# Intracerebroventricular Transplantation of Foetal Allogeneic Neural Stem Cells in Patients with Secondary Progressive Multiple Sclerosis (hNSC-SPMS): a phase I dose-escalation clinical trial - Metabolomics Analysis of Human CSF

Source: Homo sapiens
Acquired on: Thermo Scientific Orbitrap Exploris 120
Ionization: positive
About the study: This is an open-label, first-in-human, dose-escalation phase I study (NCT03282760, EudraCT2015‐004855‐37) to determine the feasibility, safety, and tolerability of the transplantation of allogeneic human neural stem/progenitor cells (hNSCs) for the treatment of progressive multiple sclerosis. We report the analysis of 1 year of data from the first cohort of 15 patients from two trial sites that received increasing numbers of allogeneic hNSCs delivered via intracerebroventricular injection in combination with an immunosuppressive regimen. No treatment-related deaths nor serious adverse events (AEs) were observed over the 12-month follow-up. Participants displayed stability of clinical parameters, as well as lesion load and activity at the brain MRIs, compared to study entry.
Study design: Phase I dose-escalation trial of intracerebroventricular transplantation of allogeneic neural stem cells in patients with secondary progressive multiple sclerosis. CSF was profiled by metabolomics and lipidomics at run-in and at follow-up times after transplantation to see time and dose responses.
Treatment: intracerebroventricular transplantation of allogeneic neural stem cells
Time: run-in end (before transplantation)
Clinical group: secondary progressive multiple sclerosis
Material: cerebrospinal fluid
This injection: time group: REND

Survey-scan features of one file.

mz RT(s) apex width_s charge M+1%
213.1418 167 9.2e4 10 - -
447.1847 167 7.9e4 1 - -
271.2268 167 5.6e4 6 - -
293.2088 167 5.3e4 4 - -
570.4579 167 2.9e5 1 1 32
716.2298 167 2.8e5 3 - -
717.2301 167 2.1e5 2 - -
718.2278 167 1.6e5 2 1 52
923.1943 167 1.4e5 3 - -
308.0257 167 1.0e5 4 - -
471.3294 167 9.8e4 1 - -
82.0481 167 7.2e4 8 - -
82.0527 167 5.3e4 5 - -
125.0711 167 4.8e4 5 - -
877.1890 167 6.6e5 4 1 75
469.3137 167 4.1e5 1 1 15
540.1244 167 4.0e5 1 1 42
523.0977 167 2.4e5 2 1 37
118.0864 167 2.3e5 10 - -
427.3031 167 1.7e5 1 - -
312.3261 167 1.5e5 2 1 31
629.0987 167 5.5e4 1 - -
836.6698 167 4.9e4 3 - -
576.4167 167 1.6e5 3 1 23
67.0416 167 7.9e4 5 - -
448.1170 167 7.8e4 2 - -
636.1482 167 5.2e4 6 - -
850.5549 168 3.5e5 5 - -
619.4395 168 3.1e5 3 1 33
383.2768 168 9.3e4 1 - -
780.5521 168 5.4e4 4 - -
294.9389 168 5.8e5 4 1 5
486.1468 168 5.5e5 1 1 43
446.1197 168 5.3e5 4 - -
135.0029 168 5.3e5 2 - -
429.0888 168 3.9e5 2 1 24
401.0755 168 3.7e5 1 1 26
415.0368 168 3.2e5 1 1 35
391.0911 168 3.0e5 2 1 25
473.1151 168 2.8e5 2 1 38
171.9430 168 2.2e5 1 - -
467.1239 168 2.1e5 2 1 24
270.9777 168 1.9e5 2 - -
73.0465 168 1.4e5 1 - -
784.5745 168 1.1e5 5 - -
359.0283 168 9.8e4 2 - -
553.1003 168 9.5e4 2 - -
382.0445 168 9.2e4 4 - -
816.5885 168 8.5e4 4 1 52
80.9479 168 7.4e4 2 - -
792.5884 168 6.6e4 3 - -
431.0681 168 6.4e4 1 - -
242.9255 168 6.1e4 1 - -
858.5975 168 5.7e4 4 1 55
919.5460 168 4.7e4 11 - -
575.4133 168 5.5e5 3 - -
114.0735 168 4.8e5 2 - -
140.0683 168 3.1e5 4 - -
321.3151 168 1.8e5 3 1 26
447.1000 168 1.5e5 2 - -
675.6767 168 1.5e5 2 1 44
218.9197 168 8.1e4 4 - -
105.0425 168 7.2e4 13 - -
790.5732 168 6.8e4 4 - -
766.5726 168 6.2e4 4 - -
132.9873 168 6.0e4 1 - -
136.0482 168 4.9e4 3 - -
834.6541 168 4.9e4 5 - -
414.1073 168 4.8e4 1 - -
763.0842 168 8.5e4 1 - -
711.1278 168 8.3e4 2 1 69
482.4054 169 4.0e5 3 1 30
570.4578 169 1.6e5 1 - -
526.4317 169 2.6e5 2 1 34
505.0872 169 1.2e5 2 - -
875.1786 169 6.8e4 2 - -
861.2036 169 4.5e5 6 - -
721.1852 169 4.0e5 3 - -
716.2297 169 4.0e5 3 1 57
723.1828 169 2.1e5 3 1 42
795.5749 169 2.1e5 6 2 101
808.0769 169 2.0e5 2 1 54
719.2283 169 8.2e4 2 - -
636.1300 169 8.2e4 3 - -
713.1075 169 7.0e4 1 - -
352.8975 169 6.8e4 4 - -
451.3396 169 5.5e4 2 - -
566.8890 170 2.7e5 33 1 11
785.1466 170 2.2e5 2 1 76
239.2369 170 2.0e5 2 - -
634.8765 170 1.5e5 13 - -
234.1319 170 1.2e5 2 - -
820.5830 170 1.2e5 2 2 120
783.0694 170 9.9e4 2 - -
360.3242 170 7.2e4 1 - -
124.0870 170 7.7e5 1 - -
773.0739 170 7.0e5 1 1 62
113.0711 170 6.2e5 1 - -
905.0801 170 2.0e5 2 1 80
87.0918 170 1.9e5 2 - -
353.2663 170 1.6e5 2 - -
794.5672 170 9.0e4 5 - -
838.8393 170 7.1e4 2 - -
437.1937 170 6.4e4 2 - -
223.9883 170 5.2e4 3 - -
425.2875 170 4.5e5 1 1 25
420.3322 170 6.9e4 1 - -
722.1860 170 2.5e5 3 - -
718.2273 170 1.5e5 2 - -
635.1300 170 1.4e5 4 - -
878.2843 170 1.4e5 3 - -
727.1231 170 1.1e5 2 1 50
782.1892 170 9.6e4 2 1 63
781.1890 170 9.5e4 2 - -
880.2821 170 8.1e4 3 - -
810.0908 170 7.8e4 2 - -
768.1186 170 7.4e4 2 - -
835.6670 170 6.0e4 7 - -
103.9555 171 6.0e5 2 - -
438.3791 171 4.0e5 3 1 29
356.2852 171 2.8e5 4 - -
350.3265 171 1.5e5 1 1 32
769.1180 171 6.4e4 1 1 63
333.3001 171 5.0e4 1 - -
394.3527 171 5.4e5 2 - -
149.0444 171 2.3e5 1 - -
540.8898 171 1.5e5 19 - -
174.1276 171 1.3e5 1 - -
356.0689 171 7.9e5 2 - -
375.0950 171 7.1e5 2 - -
73.0464 171 3.3e5 2 - -
249.0585 171 1.3e5 2 - -
224.0634 172 7.5e5 2 - -
308.0257 172 5.8e5 2 - -
543.1021 172 4.0e5 1 - -
568.1916 172 2.5e5 2 - -
300.0612 172 2.3e5 2 - -
282.0511 172 1.8e5 2 - -
389.1121 172 1.6e5 1 - -
341.0540 172 1.2e5 2 - -
139.9077 172 1.0e5 2 - -
544.1094 172 7.9e5 2 1 50
177.0398 172 7.5e5 1 - -
281.0521 172 7.3e5 2 - -
584.1105 172 4.1e5 1 - -
298.0819 172 4.0e5 2 - -
617.0911 172 3.2e5 2 - -
168.0549 172 2.2e5 2 - -
147.0643 172 2.1e5 2 - -
147.0663 172 2.1e5 1 - -
225.0428 172 1.5e5 3 - -
266.9997 172 1.3e5 2 - -
541.1433 172 7.6e5 2 - -
446.1203 172 5.6e5 2 - -
315.0929 172 4.5e5 2 - -
264.0900 172 2.4e5 2 - -
702.8642 172 1.8e5 14 - -
250.0557 172 1.7e5 2 - -
448.1178 172 1.4e5 3 - -
357.0667 173 5.9e5 2 - -
322.0777 173 3.8e5 2 - -
876.5712 173 2.6e5 4 - -
523.0971 173 2.3e5 1 - -
281.0460 173 1.5e5 3 - -
472.9021 173 1.4e5 6 - -
498.9014 173 4.6e5 32 - -
540.1251 173 4.2e5 1 - -
709.1489 173 3.5e5 1 1 68
850.5548 173 2.9e5 7 - -
702.2146 173 2.0e5 1 - -
709.1686 173 2.0e5 1 - -
465.1276 173 1.7e5 1 - -
796.0765 173 1.2e5 2 - -
540.8890 173 1.1e5 1 - -
451.3397 173 4.3e5 1 - -
633.1505 173 3.8e5 1 - -
352.3211 173 1.8e5 1 - -
809.0842 173 1.1e5 2 - -
794.5675 173 1.1e5 1 - -
845.1136 174 7.1e5 1 1 70
140.0683 174 3.7e5 4 - -
917.1530 174 2.1e5 1 1 91
727.1230 174 1.6e5 1 - -
811.6693 174 6.2e4 12 - -
100.0759 174 5.0e4 1 - -
944.5578 174 5.9e4 21 - -
124.0870 174 2.0e5 1 - -
918.5423 174 6.8e4 8 - -
683.5437 174 2.7e5 1 1 40
358.2438 174 1.6e5 2 2 39
421.2538 175 2.7e5 1 1 22
239.2370 175 1.7e5 2 1 22
254.6452 175 4.7e4 2 - -
234.1319 175 1.5e5 3 2 25
447.0997 175 1.1e5 2 1 29
785.1467 176 2.1e5 1 1 62
727.1227 176 1.8e5 1 1 54
105.9536 176 1.2e5 1 - -
920.1516 176 7.4e4 4 - -
113.0711 176 7.5e5 1 - -
124.0871 176 4.8e5 1 - -
355.0699 176 2.9e5 2 1 26
669.1563 176 2.2e5 2 1 61
87.0918 176 1.7e5 1 - -
782.1884 176 5.8e4 3 1 62
355.2820 176 2.3e5 2 1 24
635.1299 176 1.7e5 2 1 62
732.2248 176 9.6e4 1 1 63
725.1226 176 9.2e4 2 - -
731.1308 176 8.2e4 1 - -
248.0589 176 8.1e4 4 - -
732.1322 176 6.7e4 1 - -
598.1485 176 5.2e4 1 1 52
858.5986 176 4.7e4 8 - -
123.9645 176 6.2e5 16 - -
702.2141 176 3.6e5 6 - -
480.1574 176 1.5e5 11 - -
912.1978 176 1.4e5 3 1 83
411.0938 176 1.4e5 16 - -
784.5845 176 1.3e5 4 - -
575.1058 176 8.6e4 5 1 43
857.1841 176 7.1e4 7 - -
427.2205 176 7.1e4 7 - -
858.1854 176 6.5e4 3 1 79
627.1198 176 6.1e4 2 1 57
150.1277 176 6.1e4 23 - -
581.1140 176 4.7e4 3 - -
105.9537 177 2.8e5 2 - -
582.2077 177 1.4e5 4 1 43
540.8897 177 1.4e5 7 - -
213.1418 177 6.7e4 22 - -
124.0870 177 4.2e5 1 - -
125.0710 177 7.3e4 1 - -
361.2222 177 4.8e4 6 - -
82.0526 177 4.7e4 5 - -
103.9555 177 6.1e5 4 - -
354.3368 177 2.1e5 2 1 24
746.1548 177 4.7e4 2 - -
376.3187 177 6.6e5 2 1 22
707.1697 177 5.5e5 6 1 67
799.1623 177 5.1e5 3 1 64
794.2070 177 2.5e5 3 1 77
703.2146 177 2.3e5 6 1 59
135.0030 177 1.4e5 19 - -
840.1577 177 1.3e5 2 1 77
635.1487 177 9.8e4 7 - -
846.1137 177 8.4e4 2 - -
378.3343 177 8.0e4 2 - -
723.3606 177 6.9e4 6 - -
184.9855 177 6.0e4 7 - -
110.5218 177 5.9e4 3 - -
363.9299 177 5.7e4 8 - -
785.0856 177 5.4e4 7 - -
294.9390 178 4.5e5 9 - -
145.9792 178 1.9e5 16 - -
608.8772 178 1.3e5 6 - -
710.1681 178 7.3e4 2 - -
797.5891 178 5.1e4 7 2 78
619.0985 178 3.0e5 2 1 51
614.1431 178 2.0e5 2 1 48
404.2361 178 1.5e5 22 - -
687.1666 178 9.7e4 2 - -
147.9774 178 9.0e4 14 - -
597.1168 178 6.2e4 2 - -
112.0181 178 5.3e4 4 - -
589.4291 178 7.9e4 4 1 40
688.1674 178 7.3e4 1 - -
584.4737 178 6.4e4 3 - -
481.1570 178 5.8e4 10 - -
777.1549 178 5.6e4 4 1 41
335.2556 179 6.9e4 1 - -
357.0493 179 4.9e4 1 - -
403.2328 179 6.0e5 22 - -
429.0888 179 3.0e5 2 1 31
447.0996 179 2.1e5 2 1 28
545.4028 179 2.0e5 2 1 27
540.4474 179 1.5e5 3 1 26
792.2279 179 1.0e5 3 1 80
732.2249 179 9.0e4 2 - -
770.8513 179 8.3e4 9 - -
100.0759 179 6.5e4 22 - -
83.0605 179 6.8e5 1 - -
247.1666 179 3.0e5 19 - -
87.0918 179 2.2e5 1 - -
775.1568 179 1.4e5 5 1 59
163.0978 179 1.4e5 2 - -
725.1228 179 1.3e5 2 - -
101.0711 179 1.3e5 2 - -
726.1233 179 1.1e5 2 1 62
158.0964 179 1.1e5 22 - -
170.0964 179 1.0e5 22 - -
82.0481 179 7.4e4 5 - -
731.1309 179 7.4e4 2 - -
88.0758 179 7.1e4 16 - -
732.1316 179 5.9e4 1 1 67
105.0425 179 5.5e4 22 - -
101.1076 179 4.7e4 2 - -
797.1833 180 2.2e5 3 1 70
472.9021 180 1.3e5 7 - -
297.2901 180 1.0e5 1 - -
501.3765 180 3.7e5 4 1 28
496.4211 180 1.7e5 4 1 29
685.1876 180 1.1e5 4 1 68
228.9557 180 5.6e4 21 - -
105.9537 180 2.5e5 8 - -
352.8976 180 7.0e4 9 - -
457.3502 181 8.3e5 4 1 23
619.0985 181 2.2e5 2 1 49
452.3948 181 1.6e5 2 1 25
797.0847 181 6.0e4 6 - -
408.3685 181 2.3e5 2 1 23
391.3420 181 5.7e4 2 - -
695.0968 181 5.8e4 2 1 51
265.2527 181 3.1e5 2 1 22
845.1133 181 1.5e5 3 1 71
247.2422 181 7.1e4 2 - -
563.5513 181 4.9e4 1 - -
455.3345 182 1.8e5 1 1 32
364.3422 182 1.1e5 5 - -
369.2976 182 6.6e5 2 1 22
657.1121 182 4.3e5 2 1 50
861.0738 182 7.2e4 2 1 69
375.0636 182 6.3e4 1 - -
595.1373 183 7.0e5 2 1 48
114.0735 183 4.0e5 2 - -
523.0977 183 3.7e5 1 1 35
725.0993 183 2.5e5 2 1 46
613.1478 183 1.0e5 1 - -
639.1009 183 1.0e5 2 1 58
579.1060 183 8.9e4 5 - -
475.0039 183 7.8e4 2 - -
618.1536 183 7.1e4 1 - -
813.6207 183 6.9e4 15 - -
325.2714 183 6.4e4 5 - -
563.0744 183 6.4e4 1 - -
546.1136 183 5.7e4 1 - -
580.1063 183 5.5e4 5 - -
567.0619 183 4.9e4 1 - -
124.0870 183 6.4e5 1 - -
83.0605 183 5.8e5 1 - -
87.0918 183 2.0e5 2 - -
128.1184 183 1.9e5 2 - -
784.5850 183 1.5e5 11 1 58
101.0712 183 1.3e5 2 - -
840.1579 183 1.3e5 3 1 83
764.1599 183 9.8e4 2 1 64
573.1474 183 7.9e4 2 - -
112.0871 183 7.4e4 2 - -
711.1280 183 7.3e4 2 1 60
748.1522 183 6.7e4 3 1 49
568.1919 183 5.5e4 2 1 41
108.0684 183 5.0e4 3 - -
799.1625 183 6.7e5 3 1 64
794.2071 183 3.6e5 3 1 70
745.1545 183 3.2e5 3 1 56
783.1674 183 3.1e5 3 1 62
644.1902 184 5.1e5 1 1 52
727.1437 184 1.1e5 3 1 64
778.2121 184 1.1e5 3 1 72
835.1239 184 8.3e4 2 1 68
821.0850 184 7.9e4 4 - -
743.1754 184 5.5e4 3 1 72
80.0496 184 6.5e5 22 - -
762.1808 184 9.2e4 3 1 66
113.0711 184 7.0e5 3 - -
147.9836 185 3.8e5 12 - -
695.0968 185 1.2e5 2 1 58
501.3765 185 7.5e4 2 - -
770.8515 185 6.7e4 5 - -
103.9555 185 4.2e5 5 - -
619.0986 185 4.1e5 2 1 43
614.1430 185 2.3e5 2 1 51
387.1326 186 2.8e5 1 1 19
369.1221 186 8.9e4 1 - -
308.2948 186 1.7e5 2 1 19
284.2948 186 6.5e4 2 - -
329.1596 186 9.0e4 19 - -
918.5424 186 6.3e4 10 1 56
271.2268 186 5.7e4 5 - -
226.1802 186 5.0e5 2 1 14
228.1958 186 4.5e5 1 1 14
395.3633 186 2.9e5 1 1 24
840.1580 186 2.5e5 1 1 76
212.2009 186 2.0e5 2 - -
503.1218 186 1.8e5 2 - -
515.1026 186 1.5e5 1 1 35
399.3946 186 1.4e5 2 1 31
498.1659 186 1.2e5 1 - -
209.1536 186 1.1e5 1 - -
208.1696 186 1.0e5 1 - -
444.3062 186 1.0e5 1 - -
392.2928 186 9.5e4 1 - -
237.0802 186 9.0e4 1 - -
244.1908 186 8.8e4 2 - -
597.1169 186 8.2e4 2 1 54
250.1778 186 6.7e4 2 - -
449.1141 186 5.3e4 1 - -
769.1152 186 5.0e4 2 - -
845.1133 187 3.9e5 2 1 69
413.3239 187 1.9e5 2 - -
